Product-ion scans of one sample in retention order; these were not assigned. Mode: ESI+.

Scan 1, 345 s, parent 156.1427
strong (>30%): 97.9568 106.9914 124.9732 138.9501 139.0370
medium (5-30%): 105.0649 142.0668

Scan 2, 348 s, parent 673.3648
strong (>30%): 103.0468 117.0675 135.1128 147.1165 159.1192 163.0576 163.1106 163.1437 166.0548 187.1071 187.1425 195.1166 215.1792 241.1928 243.2122 257.1897 258.2287 261.2258 266.0661 349.2326 351.2525 437.1990 468.8271 493.2678 559.9863 573.2476 603.0380 671.4012

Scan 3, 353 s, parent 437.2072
strong (>30%): 123.0799 146.9933 156.9691 161.0956 199.1062 205.1280 211.0946 234.1565 235.1230 238.1422 254.1661 258.2792 272.8777 287.1283 289.1589 291.0947 293.0643 293.1393 299.1540 303.1172 327.1597 328.9586 342.8457 363.1801 369.8754 377.2075 384.8380 387.0395

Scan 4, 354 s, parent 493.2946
strong (>30%): 97.0298 111.0435 129.0668 159.1110 165.2039 187.1012 191.0642 203.0211 208.1064 215.1919 220.9350 223.0941 237.1110 239.1843 248.1758 263.0933 267.1216 289.1555 291.1114 291.1694 327.9702 334.2759 356.1441 360.1935 371.2394 404.9853 427.7106 435.6589

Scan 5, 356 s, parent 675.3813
strong (>30%): 115.0390 121.0964 124.8842 135.1150 145.0494 147.1149 149.0908 149.1321 161.1341 163.0681 164.1103 167.1053 173.1350 175.1462 177.1640 189.1353 239.1693 241.1969 243.2074 259.2012 261.2182 283.1493 333.3128 437.1841 497.3649 551.8109 553.2565 673.3394

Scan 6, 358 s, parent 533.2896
strong (>30%): 122.0908 133.0340 157.0893 162.1385 202.9763 223.1215 224.0977 237.1485 251.1076 277.0835 289.1530 289.2105 293.1674 293.2117 297.0585 317.1401 320.1245 331.1691 345.3315 358.1199 359.9566 361.0866 376.1231 392.2938 397.4633 437.1821 472.2771 517.3015

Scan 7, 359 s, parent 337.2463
strong (>30%): 105.0303 115.0071 127.0378 129.0513 137.1705 142.9889 153.0221 176.8936 184.8839 188.0804 189.0342 197.0342 197.1208 209.0786 212.1376 224.1281 225.1149 236.9033 238.9019 250.1402 260.9032 261.2216 266.2837 276.9145 290.1794 297.0894 308.9698 335.1363

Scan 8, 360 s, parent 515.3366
strong (>30%): 122.0732 133.0685 135.1155 145.0999 147.1168 176.1505 177.1716 179.1402 180.1460 184.0729 196.0575 198.9863 214.0698 234.1571 237.1668 243.2107 247.1616 251.1282 259.0611 262.2263 283.2200 294.1736 315.1971 351.2973 442.2699 467.0232 467.2469 512.2891

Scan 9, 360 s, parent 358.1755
strong (>30%): 105.0688 121.0985 123.1175 135.1172 145.1027 147.0311 148.0353 149.0542 156.0219 156.0387 171.0858 179.0652 196.1090 205.1139 219.0550 223.1299 235.0407 242.0775 253.8268 257.1674 258.2762 277.1353 293.0535 294.0466 304.0140 311.0709 312.8930 355.2696

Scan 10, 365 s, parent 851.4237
strong (>30%): 437.1884 438.1916
medium (5-30%): 135.1587 171.0206 235.1015 289.1588 345.6597 347.2120 349.2846 356.1177 379.4025 419.3094 423.2313 460.0538 512.2645 517.0871 519.7247 572.0361 574.1279 596.6697 657.0055 670.7703 672.6738 673.3812 674.9523 713.8935 737.0527 791.5651

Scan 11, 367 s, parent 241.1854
strong (>30%): 59.9198 114.9491 126.9700 133.0932 143.0264 153.0191 157.0986 159.0631 163.9959 171.1005 172.1050 176.9035 182.0900 183.0313 184.1111 185.1215 187.0142 191.0750 193.0335 201.9446 205.0708 212.9725 213.1207 226.1276 232.9304 232.9699 235.0434 239.1471

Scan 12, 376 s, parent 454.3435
strong (>30%): 104.1046 184.0727
medium (5-30%): 104.0716 104.1285 105.1129 125.0047 175.1452 180.8866 193.0894 209.0842 225.1237 233.1164 245.1316 246.1393 257.1359 262.2647 276.1629 288.9936 293.2046 314.2399 321.1880 326.0992 347.0014 356.9115 368.2548 399.0876 406.3171 442.8139

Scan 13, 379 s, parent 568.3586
strong (>30%): 104.1071 184.0735
medium (5-30%): 81.0760 105.1201 122.0689 124.9979 131.0922 146.9818 161.0431 161.1290 255.1771 258.2706 289.1633 295.0484 301.1724 302.2026 336.1940 339.0687 341.9077 342.8690 359.8435 378.9427 419.1765 454.2083 492.2741 507.2492 533.2311 566.3920

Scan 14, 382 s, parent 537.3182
strong (>30%): 98.9837 162.0545 163.1103 197.1846 222.1497 249.1049 263.1353 274.1682 280.1476 285.2192 335.1500 358.0851 358.9066 361.1613 362.2894 383.1688 388.1015 401.2290 410.7861 417.1848 439.2559 465.1914 466.4200 468.2143 474.2720 522.3328 529.1008 534.3301

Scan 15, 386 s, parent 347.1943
strong (>30%): 109.0684 111.0773 113.0643 131.0805 154.9609 161.1135 163.1459 165.1351 175.0714 175.1452 179.1448 191.1856 193.0921 193.1640 200.9169 205.0828 217.0415 221.1011 229.0739 245.0973 253.0634 253.8905 265.0895 281.1200 291.1088 304.2787 318.1685 345.1962

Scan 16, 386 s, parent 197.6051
strong (>30%): 106.9955 109.1038 113.9379 116.9745 121.1117 126.1262 129.0647 134.9415 136.9210 138.9495 138.9622 140.9602 145.9601 147.0756 148.0645 150.0743 152.9506 156.0816 156.9608 158.0009 158.9670 160.9948 165.0785 170.0125 174.9672 177.0840
medium (5-30%): 126.0592 175.9654

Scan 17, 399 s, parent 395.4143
strong (>30%): 95.0609 113.0647 137.0931 140.1395 165.0582 216.1976 217.1703 233.1131 235.9693 247.0860 251.1474 253.1011 255.1477 273.1443 284.8564 285.0042 286.3128 289.1387 300.1809 300.9988 303.0985 313.2381 319.1843 341.1821 350.8751 354.8945 357.8403 358.9029

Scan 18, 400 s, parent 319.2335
strong (>30%): 95.0842 104.1060 107.0860 121.0963 127.0173 129.9253 138.9570 154.9433 155.0375 159.0207 162.9436 172.9497 175.1134 192.8845 193.0531 194.9855 195.0411 197.0197 208.0203 232.0991 247.0828 252.0383 258.2922 259.0284 282.3190 284.0406 291.1288 298.1016

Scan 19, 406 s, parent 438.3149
strong (>30%): 98.9898 104.1117 109.0981 123.1199 135.1148 149.1297 166.0841 178.0574 184.0770 201.1342 213.0689 220.0989 232.0388 236.1316 243.0046 262.0777 262.2582 266.2858 300.2640 303.7507 309.1444 329.0711 371.1671 390.3055 391.2177 391.3044 402.3035 403.3654

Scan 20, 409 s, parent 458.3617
strong (>30%): 230.1370 286.2016 342.2627
medium (5-30%): 102.0554 117.0938 134.0603 144.0648 195.0144 204.1412 207.0637 215.1814 219.0970 228.1961 231.1395 238.1433 247.1405 263.1368 287.2108 298.0345 337.1115 337.1590 341.1692 341.9269 343.2673 344.2758 345.2696 346.2504 400.2403

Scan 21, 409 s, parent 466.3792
strong (>30%): 150.0669 168.0788
medium (5-30%): 76.0141 104.1126 120.9086 133.0964 149.0282 151.0715 163.0730 166.1220 184.0734 200.1510 212.9188 239.8819 261.1581 281.1311 293.2057 312.3175 317.1445 319.9047 337.1663 361.3222 365.1473 398.7750 419.1745 448.3558 449.3581 463.3057

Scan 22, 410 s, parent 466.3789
strong (>30%): 168.0770
medium (5-30%): 78.0703 114.0913 147.1194 150.0676 150.1332 167.8399 168.1056 184.0678 195.0724 196.0912 210.1856 211.0926 265.1518 274.1693 279.1385 287.3117 292.2990 304.1610 304.1923 325.1948 342.0405 377.4179 403.1706 419.2583 448.3555 463.3034 464.2952

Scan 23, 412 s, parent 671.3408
strong (>30%): 178.1637 203.1065 237.1819 249.1784 265.0052 267.0115 303.1167 313.1610 346.1935 359.2089 373.2331 374.2297 401.2615 409.1988 421.2256 427.2587 429.3030 446.2810 447.0374 447.2719 456.7521 491.2505 510.2628 539.9525 553.8514 592.2838 596.6904 609.3004

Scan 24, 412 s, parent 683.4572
strong (>30%): 196.1354 293.1739 310.0936 316.1763 366.8619 369.1567 371.1634 380.2994 390.3365 413.2634 447.2899 469.8789 473.3629 506.8246 507.2206 536.9642 538.2241 546.3168 573.9336 619.4684 679.4600 680.4702 681.3187
medium (5-30%): 240.1739 263.1293 373.2370 421.2281 579.0471

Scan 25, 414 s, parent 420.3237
strong (>30%): 93.0709 95.0864 96.0418 121.1063 127.0334 133.0627 133.1329 146.0927 146.1480 156.0665 170.0804 182.0771 208.0961 235.0964 241.1257 253.1431 257.0023 277.2693 293.1405 304.1921 311.2520 331.2527 389.2652 390.2986 402.3001 403.2663 403.3051 404.3110

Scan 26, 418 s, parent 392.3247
strong (>30%): 95.0843 98.9839 121.0636 123.0824 145.0142 145.0957 149.0204 156.1003 203.1037 206.1188 227.0391 237.1635 246.1423 251.1588 251.8743 261.1410 265.1770 278.0183 279.1539 282.8615 284.8769 314.8647 341.1825 353.2134 366.0961 374.3183 383.1655 390.2914

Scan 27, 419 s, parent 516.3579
strong (>30%): 104.1070 105.1057 137.0655 158.9155 261.0896 270.3124 281.1368 286.3099 447.2901 457.2707 458.2703 459.2867
medium (5-30%): 119.0811 140.1422 164.9153 188.1539 189.1491 223.1510 229.1644 311.3006 375.9684 406.3974 435.9757 454.8824 461.2810 498.4489 513.3144 513.3655

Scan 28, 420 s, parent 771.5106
strong (>30%): 103.0729 221.1335 270.3233 293.9171 329.2081 335.2090 337.1976 339.1265 371.0020 375.2447 391.2097 393.8716 405.2141 407.2284 419.1781 421.2278 424.2889 451.2807 461.3062 462.2685 481.7923 485.3376 506.3224 584.8951 625.9000 642.7484 679.1897 768.4764

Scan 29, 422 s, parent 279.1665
strong (>30%): 149.0215
medium (5-30%): 101.9504 102.0227 110.9808 119.0853 123.1161 133.0611 135.1288 136.9349 138.9617 145.0980 150.0303 154.0404 155.9485 159.0434 168.0251 171.0130 173.1384 184.0672 194.9328 199.9305 200.9280 201.0466 203.1376 236.9519 254.9317 256.0994 265.0277

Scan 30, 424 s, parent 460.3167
strong (>30%): 95.0844 109.0997 123.0383 151.0342 167.0309 168.0691 168.0950 202.1160 209.1131 209.8159 235.0079 243.1320 247.0927 266.1017 272.9409 277.1827 289.2137 304.8551 310.9917 321.2400 342.6512 348.1359 350.1528 359.2883 400.2531 404.0656 412.2857 415.1838

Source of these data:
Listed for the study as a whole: Acropora, Porites
Mass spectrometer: maXis
Extract: 70% methanol
Transect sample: D
Method: maXis qTOF positive mode
Setting: Vostok island
Material: coral or algae tissue disc
Data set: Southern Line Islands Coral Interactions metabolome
